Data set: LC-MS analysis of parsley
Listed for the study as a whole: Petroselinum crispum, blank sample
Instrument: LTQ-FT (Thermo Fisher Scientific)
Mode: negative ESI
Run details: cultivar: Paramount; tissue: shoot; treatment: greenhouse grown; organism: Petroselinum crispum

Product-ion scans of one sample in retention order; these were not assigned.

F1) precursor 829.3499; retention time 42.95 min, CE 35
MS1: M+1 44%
mz:282.755 ab:24;
mz:334.869 ab:44;
mz:348.869 ab:18;
mz:381.047 ab:32;
mz:381.072 ab:22;
mz:397.723 ab:21;
mz:458.547 ab:27;
mz:464.996 ab:19;
mz:465.081 ab:25;
mz:480.465 ab:100;
mz:501.447 ab:23;
mz:520.327 ab:21;
mz:526.226 ab:81;
mz:528.332 ab:22;
mz:552.535 ab:76;
mz:578.785 ab:20;
mz:578.875 ab:20;
mz:613.928 ab:92;
mz:640.107 ab:20;
mz:689.584 ab:21;
mz:689.845 ab:23;
mz:690.656 ab:39

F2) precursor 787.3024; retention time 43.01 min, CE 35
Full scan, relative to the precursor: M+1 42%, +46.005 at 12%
mz:224.992 ab:16;
mz:279.181 ab:14;
mz:282.087 ab:13;
mz:284.706 ab:17;
mz:285.981 ab:13;
mz:327.057 ab:14;
mz:327.217 ab:13;
mz:327.408 ab:13;
mz:480.471 ab:48;
mz:526.228 ab:100;
mz:545.193 ab:13;
mz:545.436 ab:18;
mz:552.262 ab:15;
mz:552.511 ab:21;
mz:552.561 ab:23;
mz:581.041 ab:19;
mz:633.167 ab:13;
mz:633.383 ab:17;
mz:690.096 ab:14;
mz:690.641 ab:20;
mz:690.697 ab:21;
mz:736.906 ab:21

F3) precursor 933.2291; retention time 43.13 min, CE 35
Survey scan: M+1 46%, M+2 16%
mz:308.948 ab:14;
mz:312.727 ab:12;
mz:318.153 ab:15;
mz:338.417 ab:14;
mz:381.058 ab:38;
mz:472.696 ab:11;
mz:478.525 ab:14;
mz:480.463 ab:52;
mz:502.301 ab:34;
mz:526.219 ab:100;
mz:535.170 ab:15;
mz:552.530 ab:35;
mz:554.282 ab:11;
mz:554.428 ab:15;
mz:574.660 ab:14;
mz:690.661 ab:45;
mz:697.259 ab:12;
mz:697.565 ab:16;
mz:734.619 ab:16;
mz:735.433 ab:17;
mz:789.324 ab:34;
mz:850.282 ab:13

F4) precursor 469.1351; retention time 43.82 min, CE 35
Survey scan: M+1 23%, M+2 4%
mz:325.092 ab:40;
mz:326.096 ab:100;
mz:367.103 ab:6;
mz:368.106 ab:26;
mz:382.158 ab:3;
mz:408.138 ab:6;
mz:426.147 ab:4

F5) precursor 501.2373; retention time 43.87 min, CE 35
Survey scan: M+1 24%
mz:381.195 ab:4;
mz:467.196 ab:4;
mz:483.227 ab:100;
mz:485.206 ab:3

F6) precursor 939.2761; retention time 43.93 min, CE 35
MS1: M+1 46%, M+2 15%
mz:298.974 ab:22;
mz:315.747 ab:29;
mz:334.875 ab:23;
mz:381.073 ab:26;
mz:450.313 ab:19;
mz:526.241 ab:100;
mz:536.851 ab:18;
mz:537.065 ab:19;
mz:551.181 ab:16;
mz:552.549 ab:57;
mz:570.347 ab:14;
mz:581.416 ab:14;
mz:639.717 ab:17;
mz:643.288 ab:17;
mz:643.568 ab:16;
mz:679.983 ab:22;
mz:680.398 ab:15;
mz:680.608 ab:19;
mz:690.681 ab:71;
mz:722.984 ab:16;
mz:920.287 ab:18;
mz:920.914 ab:43

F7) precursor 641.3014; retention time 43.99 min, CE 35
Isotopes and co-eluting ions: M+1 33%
mz:334.877 ab:2;
mz:381.066 ab:3;
mz:405.250 ab:3;
mz:447.261 ab:8;
mz:464.257 ab:3;
mz:465.271 ab:100;
mz:526.231 ab:6;
mz:552.543 ab:4;
mz:579.304 ab:6;
mz:581.282 ab:6;
mz:623.294 ab:14

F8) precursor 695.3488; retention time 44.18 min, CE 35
mz:269.046 ab:100;
mz:311.056 ab:4;
mz:431.099 ab:5;
mz:443.098 ab:6;
mz:545.131 ab:17;
mz:563.142 ab:22;
mz:575.140 ab:4;
mz:677.340 ab:5

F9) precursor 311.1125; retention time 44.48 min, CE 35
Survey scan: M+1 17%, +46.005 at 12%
mz:77.987 ab:24;
mz:92.083 ab:28;
mz:92.090 ab:20;
mz:93.113 ab:25;
mz:99.877 ab:25;
mz:101.956 ab:26;
mz:119.098 ab:20;
mz:119.120 ab:22;
mz:154.846 ab:49;
mz:222.085 ab:36;
mz:225.988 ab:23;
mz:248.019 ab:38;
mz:251.076 ab:22;
mz:251.092 ab:100;
mz:258.885 ab:28;
mz:258.911 ab:26;
mz:269.928 ab:29;
mz:293.022 ab:31;
mz:293.073 ab:21;
mz:293.091 ab:36;
mz:309.156 ab:21;
mz:309.190 ab:20

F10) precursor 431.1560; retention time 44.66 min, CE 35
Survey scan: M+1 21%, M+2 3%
mz:131.050 ab:40;
mz:132.893 ab:40;
mz:191.905 ab:28;
mz:191.918 ab:40;
mz:210.084 ab:36;
mz:226.736 ab:29;
mz:226.753 ab:42;
mz:226.773 ab:25;
mz:230.200 ab:32;
mz:230.224 ab:32;
mz:309.796 ab:30;
mz:334.861 ab:65;
mz:374.182 ab:26;
mz:374.192 ab:26;
mz:374.345 ab:29;
mz:381.041 ab:100;
mz:409.108 ab:29;
mz:409.261 ab:33;
mz:425.011 ab:83

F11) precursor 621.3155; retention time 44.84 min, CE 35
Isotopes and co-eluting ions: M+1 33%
mz:214.041 ab:4;
mz:241.051 ab:6;
mz:284.033 ab:40;
mz:285.041 ab:54;
mz:442.033 ab:7;
mz:480.457 ab:7;
mz:480.500 ab:9;
mz:489.106 ab:22;
mz:498.816 ab:4;
mz:499.146 ab:100;
mz:499.201 ab:4;
mz:499.739 ab:5;
mz:526.211 ab:12;
mz:552.549 ab:12;
mz:557.296 ab:9;
mz:561.038 ab:5;
mz:561.126 ab:88;
mz:561.243 ab:9;
mz:561.290 ab:11;
mz:579.137 ab:77;
mz:581.595 ab:7;
mz:613.938 ab:16

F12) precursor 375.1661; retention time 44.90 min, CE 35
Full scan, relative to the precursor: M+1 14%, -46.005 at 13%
mz:100.051 ab:63;
mz:100.058 ab:51;
mz:104.091 ab:58;
mz:104.097 ab:42;
mz:104.107 ab:61;
mz:172.176 ab:47;
mz:172.201 ab:47;
mz:180.871 ab:42;
mz:227.962 ab:61;
mz:249.802 ab:52;
mz:295.891 ab:51;
mz:295.923 ab:100;
mz:315.738 ab:99;
mz:334.867 ab:46;
mz:334.887 ab:79

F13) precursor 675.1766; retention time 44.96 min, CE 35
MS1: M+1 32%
mz:269.044 ab:15;
mz:269.074 ab:23;
mz:383.090 ab:14;
mz:425.490 ab:31;
mz:436.067 ab:25;
mz:441.979 ab:14;
mz:442.034 ab:49;
mz:460.452 ab:27;
mz:480.120 ab:15;
mz:480.293 ab:19;
mz:480.471 ab:90;
mz:502.218 ab:15;
mz:502.311 ab:46;
mz:527.063 ab:15;
mz:541.710 ab:18;
mz:541.856 ab:19;
mz:552.540 ab:100;
mz:552.734 ab:21;
mz:605.991 ab:15;
mz:606.181 ab:17;
mz:613.932 ab:96;
mz:650.203 ab:25

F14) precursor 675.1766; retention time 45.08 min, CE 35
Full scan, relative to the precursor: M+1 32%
mz:178.048 ab:14;
mz:178.079 ab:12;
mz:185.801 ab:18;
mz:315.743 ab:24;
mz:339.795 ab:12;
mz:381.075 ab:41;
mz:397.066 ab:12;
mz:442.047 ab:59;
mz:454.800 ab:12;
mz:454.947 ab:15;
mz:454.999 ab:13;
mz:472.465 ab:16;
mz:480.487 ab:61;
mz:502.138 ab:21;
mz:502.327 ab:24;
mz:520.404 ab:21;
mz:520.614 ab:12;
mz:552.556 ab:76;
mz:552.649 ab:12;
mz:613.951 ab:100

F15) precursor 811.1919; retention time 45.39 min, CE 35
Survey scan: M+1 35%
mz:251.155 ab:32;
mz:315.741 ab:26;
mz:334.876 ab:69;
mz:387.985 ab:34;
mz:435.164 ab:56;
mz:470.793 ab:26;
mz:480.469 ab:59;
mz:487.592 ab:24;
mz:494.275 ab:31;
mz:502.028 ab:24;
mz:502.308 ab:50;
mz:552.539 ab:78;
mz:581.529 ab:29;
mz:602.389 ab:27;
mz:690.668 ab:100;
mz:763.615 ab:30;
mz:763.759 ab:27;
mz:763.960 ab:25;
mz:764.095 ab:25;
mz:767.208 ab:86;
mz:789.339 ab:60;
mz:791.758 ab:24

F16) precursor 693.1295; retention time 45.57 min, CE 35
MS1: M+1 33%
mz:215.836 ab:37;
mz:344.666 ab:18;
mz:344.804 ab:18;
mz:378.676 ab:20;
mz:381.061 ab:47;
mz:381.218 ab:20;
mz:425.026 ab:41;
mz:432.069 ab:17;
mz:432.269 ab:21;
mz:473.653 ab:21;
mz:473.724 ab:18;
mz:499.347 ab:22;
mz:502.305 ab:65;
mz:552.541 ab:97;
mz:613.932 ab:100;
mz:660.143 ab:17;
mz:660.268 ab:17;
mz:660.364 ab:29;
mz:676.854 ab:18;
mz:677.090 ab:18;
mz:677.226 ab:25;
mz:690.682 ab:47

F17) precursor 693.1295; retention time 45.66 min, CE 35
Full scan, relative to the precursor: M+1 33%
mz:216.859 ab:47;
mz:243.115 ab:39;
mz:268.322 ab:29;
mz:380.945 ab:37;
mz:381.062 ab:93;
mz:399.702 ab:38;
mz:441.936 ab:28;
mz:442.038 ab:51;
mz:453.791 ab:34;
mz:482.405 ab:32;
mz:502.159 ab:28;
mz:502.308 ab:62;
mz:517.227 ab:70;
mz:541.763 ab:28;
mz:552.534 ab:95;
mz:613.901 ab:41;
mz:648.694 ab:32;
mz:648.933 ab:43;
mz:649.140 ab:49;
mz:650.283 ab:34;
mz:661.247 ab:78;
mz:675.274 ab:100

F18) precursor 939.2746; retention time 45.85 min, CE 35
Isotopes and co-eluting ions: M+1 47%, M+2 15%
mz:334.874 ab:82;
mz:379.114 ab:49;
mz:381.062 ab:100;
mz:417.476 ab:49;
mz:425.031 ab:78;
mz:460.269 ab:44;
mz:460.450 ab:59;
mz:460.497 ab:39;
mz:468.876 ab:36;
mz:580.575 ab:40;
mz:580.729 ab:37;
mz:581.378 ab:46;
mz:648.844 ab:43;
mz:674.031 ab:40;
mz:674.524 ab:49;
mz:680.346 ab:33;
mz:680.641 ab:36;
mz:681.322 ab:34;
mz:690.665 ab:86;
mz:877.113 ab:43;
mz:877.653 ab:38;
mz:877.829 ab:42

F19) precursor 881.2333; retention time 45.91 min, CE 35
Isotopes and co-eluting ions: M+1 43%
mz:276.269 ab:22;
mz:276.316 ab:19;
mz:283.329 ab:20;
mz:297.864 ab:19;
mz:297.884 ab:18;
mz:381.061 ab:43;
mz:404.492 ab:18;
mz:409.287 ab:61;
mz:409.326 ab:20;
mz:447.989 ab:22;
mz:448.162 ab:28;
mz:468.907 ab:21;
mz:502.305 ab:37;
mz:508.268 ab:29;
mz:573.703 ab:32;
mz:581.692 ab:20;
mz:613.925 ab:47;
mz:655.135 ab:22;
mz:690.665 ab:100;
mz:697.206 ab:21;
mz:788.698 ab:18;
mz:789.316 ab:54

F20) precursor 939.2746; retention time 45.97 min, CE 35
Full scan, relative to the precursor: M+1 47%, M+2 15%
mz:260.735 ab:25;
mz:295.996 ab:22;
mz:324.398 ab:21;
mz:409.113 ab:29;
mz:413.470 ab:21;
mz:492.105 ab:23;
mz:492.169 ab:31;
mz:502.310 ab:56;
mz:530.681 ab:28;
mz:530.848 ab:22;
mz:552.536 ab:88;
mz:613.584 ab:37;
mz:613.667 ab:22;
mz:613.941 ab:96;
mz:614.165 ab:23;
mz:614.238 ab:32;
mz:690.668 ab:100;
mz:714.398 ab:28;
mz:735.979 ab:35;
mz:736.163 ab:22;
mz:891.490 ab:24;
mz:904.911 ab:27

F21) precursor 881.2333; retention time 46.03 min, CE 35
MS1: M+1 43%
mz:310.940 ab:19;
mz:334.867 ab:51;
mz:354.320 ab:15;
mz:389.191 ab:25;
mz:421.688 ab:17;
mz:438.004 ab:19;
mz:460.238 ab:23;
mz:460.297 ab:23;
mz:469.147 ab:35;
mz:526.684 ab:21;
mz:581.432 ab:17;
mz:613.702 ab:15;
mz:613.800 ab:14;
mz:613.921 ab:100;
mz:661.019 ab:18;
mz:664.451 ab:20;
mz:681.478 ab:20;
mz:690.659 ab:65;
mz:705.103 ab:14;
mz:785.436 ab:27;
mz:849.279 ab:19;
mz:860.892 ab:31

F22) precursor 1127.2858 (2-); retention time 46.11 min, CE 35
mz:334.877 ab:43;
mz:367.899 ab:17;
mz:381.056 ab:34;
mz:409.499 ab:17;
mz:581.640 ab:19;
mz:613.920 ab:100;
mz:640.809 ab:18;
mz:649.977 ab:16;
mz:654.499 ab:19;
mz:690.658 ab:75;
mz:998.950 ab:17;
mz:1004.164 ab:19;
mz:1004.582 ab:36;
mz:1542.474 ab:47;
mz:1543.364 ab:24;
mz:1698.500 ab:20;
mz:1729.636 ab:19;
mz:1732.310 ab:28;
mz:1820.886 ab:16;
mz:1824.356 ab:19;
mz:1988.241 ab:45;
mz:1992.229 ab:43

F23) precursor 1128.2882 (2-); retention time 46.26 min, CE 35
mz:338.383 ab:7;
mz:442.040 ab:12;
mz:480.442 ab:9;
mz:552.167 ab:6;
mz:552.546 ab:17;
mz:558.858 ab:5;
mz:563.142 ab:100;
mz:564.144 ab:75;
mz:613.955 ab:16;
mz:690.667 ab:16;
mz:1130.257 ab:5;
mz:1136.221 ab:5;
mz:1136.673 ab:6;
mz:1138.104 ab:6;
mz:1138.741 ab:6;
mz:1250.060 ab:7;
mz:1512.584 ab:5;
mz:1985.007 ab:5;
mz:1986.121 ab:6;
mz:1988.450 ab:11;
mz:1990.389 ab:7;
mz:1992.182 ab:9

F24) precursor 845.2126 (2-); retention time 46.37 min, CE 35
mz:269.874 ab:30;
mz:315.746 ab:49;
mz:326.742 ab:23;
mz:356.484 ab:45;
mz:490.092 ab:24;
mz:502.288 ab:41;
mz:613.938 ab:100;
mz:654.905 ab:31;
mz:690.678 ab:98;
mz:789.327 ab:63;
mz:826.020 ab:25;
mz:826.417 ab:65;
mz:827.425 ab:95;
mz:875.427 ab:30;
mz:920.876 ab:59;
mz:1099.429 ab:25;
mz:1100.586 ab:24;
mz:1104.761 ab:23;
mz:1148.065 ab:30;
mz:1162.893 ab:24;
mz:1163.412 ab:38;
mz:1542.439 ab:54

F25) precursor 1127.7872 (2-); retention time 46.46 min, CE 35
mz:334.882 ab:62;
mz:441.803 ab:28;
mz:460.325 ab:30;
mz:473.231 ab:21;
mz:478.059 ab:30;
mz:480.485 ab:56;
mz:532.365 ab:21;
mz:552.304 ab:22;
mz:552.440 ab:25;
mz:552.544 ab:60;
mz:613.949 ab:100;
mz:676.628 ab:21;
mz:690.676 ab:67;
mz:761.324 ab:25;
mz:781.635 ab:25;
mz:789.361 ab:62;
mz:1379.952 ab:25;
mz:1578.684 ab:44;
mz:1579.751 ab:25;
mz:1841.723 ab:93;
mz:1843.631 ab:31;
mz:1991.964 ab:33

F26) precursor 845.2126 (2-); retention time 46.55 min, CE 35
mz:233.128 ab:18;
mz:234.925 ab:20;
mz:264.033 ab:21;
mz:334.887 ab:41;
mz:344.108 ab:20;
mz:351.018 ab:30;
mz:356.486 ab:43;
mz:381.079 ab:52;
mz:502.329 ab:40;
mz:507.349 ab:27;
mz:552.549 ab:54;
mz:608.514 ab:22;
mz:608.775 ab:29;
mz:669.409 ab:42;
mz:683.811 ab:20;
mz:690.680 ab:72;
mz:753.834 ab:26;
mz:789.343 ab:46;
mz:827.426 ab:100;
mz:832.549 ab:18;
mz:1064.065 ab:29;
mz:1542.628 ab:44

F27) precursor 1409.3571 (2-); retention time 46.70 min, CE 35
mz:502.324 ab:52;
mz:547.540 ab:30;
mz:572.670 ab:28;
mz:602.258 ab:20;
mz:613.942 ab:100;
mz:690.687 ab:33;
mz:1182.624 ab:23;
mz:1227.870 ab:47;
mz:1362.234 ab:22;
mz:1420.615 ab:26;
mz:1537.941 ab:20;
mz:1542.564 ab:40;
mz:1576.390 ab:19;
mz:1690.179 ab:29;
mz:1804.745 ab:21;
mz:1959.839 ab:22;
mz:1973.290 ab:26;
mz:1984.707 ab:29;
mz:1988.248 ab:31;
mz:1989.954 ab:22;
mz:1991.703 ab:23;
mz:1995.495 ab:28

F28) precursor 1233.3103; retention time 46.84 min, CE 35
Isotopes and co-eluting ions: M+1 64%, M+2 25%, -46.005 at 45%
mz:340.875 ab:17;
mz:356.402 ab:17;
mz:381.071 ab:42;
mz:406.097 ab:21;
mz:494.357 ab:19;
mz:511.783 ab:18;
mz:552.393 ab:17;
mz:552.547 ab:100;
mz:613.835 ab:18;
mz:613.944 ab:86;
mz:650.217 ab:25;
mz:691.093 ab:20;
mz:691.654 ab:16;
mz:736.174 ab:15;
mz:736.573 ab:15;
mz:736.960 ab:17;
mz:748.598 ab:18;
mz:748.825 ab:18;
mz:749.110 ab:30;
mz:789.353 ab:58;
mz:806.200 ab:15;
mz:1177.384 ab:17

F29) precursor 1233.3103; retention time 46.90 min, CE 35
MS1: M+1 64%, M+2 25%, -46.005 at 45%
mz:425.486 ab:26;
mz:450.812 ab:24;
mz:460.688 ab:28;
mz:480.357 ab:18;
mz:505.677 ab:28;
mz:505.873 ab:18;
mz:552.417 ab:32;
mz:552.556 ab:97;
mz:560.029 ab:18;
mz:560.163 ab:22;
mz:560.268 ab:23;
mz:560.495 ab:18;
mz:613.949 ab:100;
mz:690.676 ab:47;
mz:752.628 ab:19;
mz:815.282 ab:19;
mz:899.114 ab:18;
mz:920.924 ab:47;
mz:1031.423 ab:17;
mz:1032.278 ab:19;
mz:1219.101 ab:19;
mz:1220.162 ab:22

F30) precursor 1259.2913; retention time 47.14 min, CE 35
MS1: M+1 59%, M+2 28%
mz:343.195 ab:19;
mz:381.054 ab:33;
mz:381.082 ab:25;
mz:422.027 ab:28;
mz:436.028 ab:24;
mz:466.311 ab:21;
mz:466.451 ab:19;
mz:466.767 ab:22;
mz:474.991 ab:20;
mz:498.917 ab:24;
mz:552.541 ab:52;
mz:613.934 ab:100;
mz:655.442 ab:18;
mz:690.679 ab:87;
mz:736.430 ab:21;
mz:736.684 ab:23;
mz:770.473 ab:21;
mz:795.140 ab:18;
mz:795.336 ab:25

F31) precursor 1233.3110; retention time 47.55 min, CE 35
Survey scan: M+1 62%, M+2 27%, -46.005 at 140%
mz:334.863 ab:54;
mz:424.458 ab:18;
mz:452.817 ab:20;
mz:480.264 ab:21;
mz:506.363 ab:22;
mz:526.102 ab:46;
mz:581.580 ab:31;
mz:588.648 ab:17;
mz:589.004 ab:18;
mz:595.923 ab:24;
mz:596.141 ab:18;
mz:613.209 ab:18;
mz:613.739 ab:19;
mz:690.654 ab:100;
mz:736.412 ab:21;
mz:1036.927 ab:18;
mz:1038.741 ab:25;
mz:1108.204 ab:18;
mz:1109.964 ab:19;
mz:1179.218 ab:19;
mz:1179.959 ab:22

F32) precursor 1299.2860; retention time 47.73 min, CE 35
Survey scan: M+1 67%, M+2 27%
mz:366.776 ab:38;
mz:366.940 ab:30;
mz:381.068 ab:100;
mz:541.988 ab:36;
mz:552.542 ab:84;
mz:575.904 ab:28;
mz:597.383 ab:41;
mz:598.603 ab:36;
mz:598.697 ab:35;
mz:608.684 ab:33;
mz:715.362 ab:31;
mz:716.225 ab:37;
mz:767.137 ab:30;
mz:768.183 ab:41;
mz:1174.841 ab:48;
mz:1178.217 ab:35;
mz:1179.829 ab:28;
mz:1227.361 ab:33;
mz:1227.785 ab:44

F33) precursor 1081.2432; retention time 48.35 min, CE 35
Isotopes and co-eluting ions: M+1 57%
mz:307.334 ab:19;
mz:334.883 ab:45;
mz:337.351 ab:18;
mz:381.070 ab:47;
mz:453.209 ab:22;
mz:465.239 ab:19;
mz:473.489 ab:26;
mz:552.350 ab:18;
mz:552.552 ab:73;
mz:552.612 ab:23;
mz:613.857 ab:19;
mz:620.816 ab:19;
mz:620.927 ab:18;
mz:621.337 ab:22;
mz:690.189 ab:18;
mz:690.690 ab:100;
mz:736.857 ab:23;
mz:757.623 ab:28;
mz:757.752 ab:25;
mz:849.414 ab:23;
mz:1026.358 ab:19;
mz:1050.277 ab:28

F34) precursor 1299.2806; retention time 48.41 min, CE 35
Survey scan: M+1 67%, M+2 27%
mz:399.359 ab:46;
mz:399.447 ab:53;
mz:399.769 ab:40;
mz:425.029 ab:85;
mz:450.077 ab:52;
mz:450.336 ab:37;
mz:502.306 ab:100;
mz:521.324 ab:34;
mz:526.277 ab:32;
mz:526.342 ab:47;
mz:545.843 ab:46;
mz:690.658 ab:63;
mz:732.550 ab:31;
mz:736.336 ab:32;
mz:778.338 ab:37;
mz:788.986 ab:37;
mz:789.345 ab:97;
mz:798.649 ab:33;
mz:799.568 ab:32;
mz:928.159 ab:32;
mz:1068.752 ab:35;
mz:1069.167 ab:43

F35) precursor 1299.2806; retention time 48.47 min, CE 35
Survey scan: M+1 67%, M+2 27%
mz:427.403 ab:21;
mz:477.263 ab:16;
mz:477.430 ab:17;
mz:480.964 ab:18;
mz:481.169 ab:22;
mz:489.594 ab:17;
mz:489.650 ab:16;
mz:502.313 ab:39;
mz:526.514 ab:20;
mz:552.552 ab:100;
mz:552.745 ab:23;
mz:588.400 ab:17;
mz:611.663 ab:17;
mz:690.689 ab:91;
mz:702.010 ab:21;
mz:712.984 ab:24;
mz:743.397 ab:17;
mz:743.627 ab:19

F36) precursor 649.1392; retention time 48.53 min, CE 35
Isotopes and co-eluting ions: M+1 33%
mz:179.023 ab:28;
mz:179.056 ab:20;
mz:179.071 ab:25;
mz:185.040 ab:24;
mz:242.162 ab:22;
mz:277.734 ab:26;
mz:294.826 ab:21;
mz:294.889 ab:23;
mz:315.740 ab:45;
mz:334.877 ab:49;
mz:370.676 ab:22;
mz:414.995 ab:21;
mz:419.699 ab:29;
mz:482.709 ab:21;
mz:526.083 ab:32;
mz:526.291 ab:39;
mz:534.846 ab:47;
mz:552.545 ab:100;
mz:581.485 ab:24;
mz:591.567 ab:21;
mz:606.015 ab:33;
mz:613.841 ab:21

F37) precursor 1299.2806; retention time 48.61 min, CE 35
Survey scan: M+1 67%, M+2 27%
mz:381.062 ab:9;
mz:440.763 ab:3;
mz:526.015 ab:2;
mz:552.542 ab:12;
mz:605.151 ab:100;
mz:605.852 ab:3;
mz:606.155 ab:71;
mz:648.841 ab:2;
mz:649.140 ab:3;
mz:650.136 ab:8;
mz:690.677 ab:15;
mz:690.847 ab:2;
mz:709.255 ab:3;
mz:753.304 ab:2;
mz:902.646 ab:2;
mz:903.068 ab:5;
mz:943.471 ab:6;
mz:1207.972 ab:3;
mz:1211.278 ab:5;
mz:1211.917 ab:3

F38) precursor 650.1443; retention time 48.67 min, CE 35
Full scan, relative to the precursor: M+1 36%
mz:173.137 ab:3;
mz:192.798 ab:2;
mz:334.877 ab:5;
mz:375.307 ab:2;
mz:381.064 ab:5;
mz:392.136 ab:2;
mz:460.500 ab:3;
mz:502.314 ab:4;
mz:552.539 ab:7;
mz:575.970 ab:4;
mz:605.153 ab:100;
mz:606.157 ab:19;
mz:607.161 ab:7

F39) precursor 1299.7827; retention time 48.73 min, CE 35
mz:413.781 ab:26;
mz:415.671 ab:22;
mz:442.773 ab:34;
mz:480.254 ab:15;
mz:502.299 ab:33;
mz:552.526 ab:100;
mz:581.266 ab:15;
mz:581.450 ab:17;
mz:602.676 ab:34;
mz:614.163 ab:24;
mz:649.352 ab:20;
mz:771.661 ab:44;
mz:849.418 ab:16;
mz:975.086 ab:21;
mz:1149.770 ab:16;
mz:1150.864 ab:20;
mz:1151.631 ab:17;
mz:1157.309 ab:18;
mz:1197.451 ab:17

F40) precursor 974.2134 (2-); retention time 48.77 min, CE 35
mz:311.689 ab:29;
mz:525.419 ab:22;
mz:581.546 ab:22;
mz:690.672 ab:100;
mz:921.598 ab:31;
mz:1105.048 ab:63;
mz:1113.217 ab:23;
mz:1114.297 ab:21;
mz:1126.104 ab:23;
mz:1127.696 ab:30;
mz:1176.690 ab:22;
mz:1491.479 ab:30;
mz:1542.618 ab:72;
mz:1543.485 ab:25;
mz:1559.314 ab:22;
mz:1563.356 ab:27;
mz:1641.772 ab:21;
mz:1642.611 ab:21;
mz:1657.276 ab:21;
mz:1667.220 ab:23;
mz:1669.195 ab:24;
mz:1841.762 ab:47

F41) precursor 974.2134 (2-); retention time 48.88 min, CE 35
mz:321.164 ab:27;
mz:334.891 ab:68;
mz:381.066 ab:39;
mz:416.517 ab:34;
mz:519.016 ab:35;
mz:581.594 ab:36;
mz:613.743 ab:35;
mz:690.698 ab:100;
mz:850.047 ab:68;
mz:1117.729 ab:28;
mz:1281.167 ab:33;
mz:1281.805 ab:28;
mz:1380.905 ab:30;
mz:1391.658 ab:32;
mz:1542.659 ab:56;
mz:1690.085 ab:56;
mz:1691.259 ab:36;
mz:1746.514 ab:42;
mz:1785.690 ab:38;
mz:1789.446 ab:37;
mz:1927.615 ab:35;
mz:1929.199 ab:30

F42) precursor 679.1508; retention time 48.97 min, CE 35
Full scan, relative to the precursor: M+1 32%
mz:274.706 ab:36;
mz:325.239 ab:29;
mz:334.880 ab:51;
mz:380.375 ab:36;
mz:381.070 ab:63;
mz:394.273 ab:20;
mz:441.834 ab:19;
mz:523.922 ab:20;
mz:524.112 ab:28;
mz:524.374 ab:29;
mz:552.547 ab:100;
mz:583.538 ab:21

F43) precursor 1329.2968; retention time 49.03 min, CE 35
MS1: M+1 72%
mz:441.885 ab:31;
mz:465.779 ab:42;
mz:529.682 ab:31;
mz:581.257 ab:31;
mz:850.256 ab:36;
mz:897.174 ab:45;
mz:897.431 ab:35;
mz:911.332 ab:41;
mz:911.582 ab:31;
mz:1004.597 ab:100;
mz:1060.313 ab:47;
mz:1061.136 ab:40;
mz:1082.618 ab:67;
mz:1105.048 ab:76;
mz:1150.582 ab:43;
mz:1235.576 ab:31;
mz:1237.484 ab:41

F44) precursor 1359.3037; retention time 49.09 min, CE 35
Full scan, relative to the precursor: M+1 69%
mz:396.236 ab:24;
mz:480.466 ab:58;
mz:526.506 ab:22;
mz:552.521 ab:31;
mz:552.575 ab:52;
mz:649.607 ab:21;
mz:650.093 ab:72;
mz:659.864 ab:26;
mz:690.677 ab:100;
mz:788.865 ab:21;
mz:789.020 ab:22;
mz:789.205 ab:23;
mz:789.292 ab:35

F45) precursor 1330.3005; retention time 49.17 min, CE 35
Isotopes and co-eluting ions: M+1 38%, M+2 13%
mz:385.472 ab:27;
mz:448.863 ab:24;
mz:552.520 ab:59;
mz:613.654 ab:22;
mz:613.792 ab:19;
mz:690.661 ab:100;
mz:920.859 ab:51;
mz:970.877 ab:40;
mz:1004.556 ab:46;
mz:1048.397 ab:19;
mz:1049.326 ab:25;
mz:1227.843 ab:54

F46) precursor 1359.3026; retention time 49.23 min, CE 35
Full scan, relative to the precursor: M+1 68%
mz:373.024 ab:15;
mz:381.056 ab:58;
mz:438.188 ab:16;
mz:438.285 ab:19;
mz:502.298 ab:41;
mz:539.666 ab:16;
mz:539.723 ab:21;
mz:552.522 ab:100;
mz:564.741 ab:16;
mz:613.781 ab:23;
mz:690.651 ab:73;
mz:775.984 ab:22;
mz:776.348 ab:25;
mz:776.480 ab:16;
mz:849.812 ab:16;
mz:902.110 ab:16;
mz:934.419 ab:30;
mz:935.009 ab:18

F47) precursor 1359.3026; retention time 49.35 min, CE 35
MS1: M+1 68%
mz:433.892 ab:31;
mz:520.290 ab:24;
mz:529.773 ab:25;
mz:552.530 ab:100;
mz:581.264 ab:26;
mz:581.497 ab:20;
mz:613.725 ab:37;
mz:649.938 ab:23;
mz:913.328 ab:21;
mz:913.803 ab:25;
mz:920.869 ab:51;
mz:1241.007 ab:26;
mz:1241.678 ab:26

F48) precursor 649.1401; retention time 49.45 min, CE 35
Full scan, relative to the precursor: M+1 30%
mz:175.123 ab:39;
mz:232.147 ab:31;
mz:247.209 ab:31;
mz:259.743 ab:27;
mz:381.063 ab:100;
mz:392.979 ab:39;
mz:399.079 ab:47;
mz:417.947 ab:27;
mz:432.957 ab:32;
mz:433.051 ab:32;
mz:433.121 ab:27;
mz:452.324 ab:28;
mz:521.813 ab:30;
mz:525.942 ab:30;
mz:526.074 ab:38;
mz:586.569 ab:44;
mz:586.675 ab:33;
mz:638.342 ab:55

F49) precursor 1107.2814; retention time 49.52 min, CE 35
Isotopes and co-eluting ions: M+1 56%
mz:334.863 ab:36;
mz:360.367 ab:17;
mz:360.428 ab:18;
mz:367.088 ab:37;
mz:381.054 ab:54;
mz:393.651 ab:18;
mz:393.724 ab:18;
mz:552.347 ab:20;
mz:552.529 ab:68;
mz:585.584 ab:18;
mz:596.106 ab:17;
mz:639.081 ab:17;
mz:690.656 ab:100;
mz:694.761 ab:21;
mz:695.273 ab:16;
mz:736.462 ab:25;
mz:736.827 ab:24;
mz:776.945 ab:20;
mz:780.376 ab:27;
mz:780.926 ab:17;
mz:862.376 ab:16;
mz:1004.607 ab:48

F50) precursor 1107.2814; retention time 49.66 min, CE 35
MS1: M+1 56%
mz:302.128 ab:17;
mz:381.049 ab:54;
mz:460.434 ab:40;
mz:526.146 ab:18;
mz:526.318 ab:24;
mz:552.515 ab:81;
mz:552.593 ab:28;
mz:628.758 ab:22;
mz:629.005 ab:17;
mz:683.466 ab:19;
mz:683.605 ab:19;
mz:690.641 ab:100;
mz:693.336 ab:31;
mz:849.547 ab:23;
mz:853.964 ab:19;
mz:854.184 ab:26;
mz:925.044 ab:27;
mz:973.388 ab:22;
mz:1010.986 ab:20;
mz:1012.028 ab:23;
mz:1012.589 ab:18

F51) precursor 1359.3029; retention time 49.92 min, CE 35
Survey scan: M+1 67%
mz:364.191 ab:19;
mz:364.212 ab:21;
mz:468.182 ab:17;
mz:468.289 ab:20;
mz:552.500 ab:92;
mz:552.778 ab:22;
mz:575.409 ab:28;
mz:690.461 ab:19;
mz:690.615 ab:100;
mz:758.702 ab:25;
mz:769.935 ab:21;
mz:770.233 ab:21;
mz:774.638 ab:21;
mz:775.055 ab:23;
mz:775.562 ab:19;
mz:789.284 ab:61;
mz:959.577 ab:24;
mz:959.818 ab:24;
mz:1069.499 ab:30;
mz:1070.136 ab:22;
mz:1105.729 ab:21;
mz:1105.884 ab:18

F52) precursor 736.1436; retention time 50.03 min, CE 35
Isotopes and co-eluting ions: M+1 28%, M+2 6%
mz:587.143 ab:4;
mz:647.162 ab:100;
mz:648.166 ab:43;
mz:649.170 ab:10

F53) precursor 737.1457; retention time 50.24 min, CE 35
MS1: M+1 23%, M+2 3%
mz:197.069 ab:44;
mz:207.800 ab:42;
mz:226.057 ab:42;
mz:237.068 ab:60;
mz:237.784 ab:40;
mz:243.846 ab:51;
mz:253.981 ab:40;
mz:307.206 ab:42;
mz:320.871 ab:49;
mz:320.958 ab:47;
mz:425.021 ab:85;
mz:486.741 ab:42;
mz:519.035 ab:46;
mz:541.257 ab:47;
mz:564.440 ab:43;
mz:567.020 ab:63;
mz:567.147 ab:46;
mz:567.667 ab:58;
mz:602.972 ab:49;
mz:690.651 ab:100;
mz:730.531 ab:41;
mz:730.914 ab:41

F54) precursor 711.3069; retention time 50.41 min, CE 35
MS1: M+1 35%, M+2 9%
mz:208.790 ab:15;
mz:208.808 ab:19;
mz:339.233 ab:13;
mz:339.311 ab:17;
mz:342.018 ab:13;
mz:342.105 ab:18;
mz:381.050 ab:36;
mz:440.286 ab:17;
mz:440.328 ab:15;
mz:441.237 ab:12;
mz:470.511 ab:25;
mz:502.292 ab:33;
mz:534.023 ab:15;
mz:535.579 ab:12;
mz:552.460 ab:17;
mz:552.521 ab:26;
mz:552.578 ab:20;
mz:573.521 ab:14;
mz:649.892 ab:12;
mz:650.188 ab:12;
mz:667.323 ab:100;
mz:698.568 ab:13

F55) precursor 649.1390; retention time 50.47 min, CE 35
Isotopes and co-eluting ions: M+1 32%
mz:253.962 ab:6;
mz:272.734 ab:7;
mz:334.871 ab:17;
mz:347.200 ab:7;
mz:378.827 ab:9;
mz:442.079 ab:6;
mz:473.278 ab:43;
mz:480.722 ab:9;
mz:502.300 ab:16;
mz:526.201 ab:8;
mz:550.263 ab:7;
mz:552.252 ab:7;
mz:552.537 ab:30;
mz:586.836 ab:6;
mz:589.150 ab:71;
mz:590.150 ab:61;
mz:606.730 ab:8;
mz:607.158 ab:87;
mz:607.891 ab:8;
mz:607.999 ab:6;
mz:608.161 ab:100;
mz:608.335 ab:6

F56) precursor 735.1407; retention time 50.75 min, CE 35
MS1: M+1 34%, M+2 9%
mz:235.107 ab:25;
mz:315.724 ab:36;
mz:381.048 ab:43;
mz:431.282 ab:22;
mz:442.013 ab:85;
mz:454.173 ab:22;
mz:454.328 ab:21;
mz:461.326 ab:26;
mz:502.291 ab:44;
mz:519.874 ab:31;
mz:523.969 ab:25;
mz:551.018 ab:23;
mz:552.515 ab:91;
mz:583.180 ab:24;
mz:610.667 ab:30;
mz:611.975 ab:24;
mz:652.261 ab:26;
mz:652.432 ab:22;
mz:670.365 ab:24;
mz:690.638 ab:100;
mz:712.352 ab:20;
mz:731.605 ab:24

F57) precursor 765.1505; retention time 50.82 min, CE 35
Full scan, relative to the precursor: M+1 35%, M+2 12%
mz:277.735 ab:16;
mz:293.220 ab:19;
mz:311.382 ab:16;
mz:320.100 ab:18;
mz:381.056 ab:29;
mz:395.027 ab:15;
mz:406.466 ab:19;
mz:407.948 ab:17;
mz:409.150 ab:15;
mz:526.337 ab:19;
mz:552.247 ab:15;
mz:552.539 ab:50;
mz:560.226 ab:17;
mz:560.617 ab:17;
mz:608.564 ab:17;
mz:656.878 ab:19;
mz:677.173 ab:100;
mz:677.437 ab:16;
mz:688.248 ab:19;
mz:688.601 ab:19;
mz:690.673 ab:57;
mz:731.205 ab:18

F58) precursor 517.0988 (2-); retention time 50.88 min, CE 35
mz:149.176 ab:45;
mz:163.908 ab:69;
mz:192.773 ab:49;
mz:193.688 ab:67;
mz:264.134 ab:53;
mz:264.186 ab:45;
mz:285.920 ab:42;
mz:305.551 ab:65;
mz:360.936 ab:44;
mz:397.138 ab:44;
mz:417.750 ab:55;
mz:442.019 ab:100;
mz:480.476 ab:65;
mz:496.822 ab:43;
mz:497.329 ab:47;
mz:552.531 ab:65;
mz:568.413 ab:43;
mz:604.785 ab:44;
mz:612.300 ab:45;
mz:612.681 ab:64;
mz:690.642 ab:98;
mz:755.195 ab:45

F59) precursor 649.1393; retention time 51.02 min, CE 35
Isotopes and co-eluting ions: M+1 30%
mz:176.181 ab:38;
mz:179.205 ab:35;
mz:181.886 ab:22;
mz:181.901 ab:22;
mz:191.190 ab:20;
mz:328.774 ab:28;
mz:328.815 ab:20;
mz:409.205 ab:20;
mz:409.294 ab:23;
mz:442.014 ab:56;
mz:458.528 ab:23;
mz:458.677 ab:20;
mz:469.710 ab:28;
mz:469.752 ab:24;
mz:473.273 ab:58;
mz:513.048 ab:41;
mz:552.375 ab:30;
mz:552.696 ab:30;
mz:588.148 ab:62;
mz:589.151 ab:93;
mz:606.163 ab:46;
mz:607.157 ab:100

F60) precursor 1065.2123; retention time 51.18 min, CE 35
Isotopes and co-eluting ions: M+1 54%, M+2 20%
mz:300.678 ab:22;
mz:302.268 ab:21;
mz:302.337 ab:28;
mz:409.312 ab:24;
mz:441.882 ab:22;
mz:441.997 ab:100;
mz:444.169 ab:35;
mz:457.875 ab:25;
mz:457.945 ab:34;
mz:458.159 ab:20;
mz:470.183 ab:55;
mz:502.032 ab:22;
mz:502.265 ab:49;
mz:509.920 ab:22;
mz:510.076 ab:23;
mz:510.268 ab:26;
mz:525.795 ab:20;
mz:671.107 ab:19;
mz:684.653 ab:20;
mz:685.454 ab:35;
mz:789.280 ab:55;
mz:804.072 ab:22
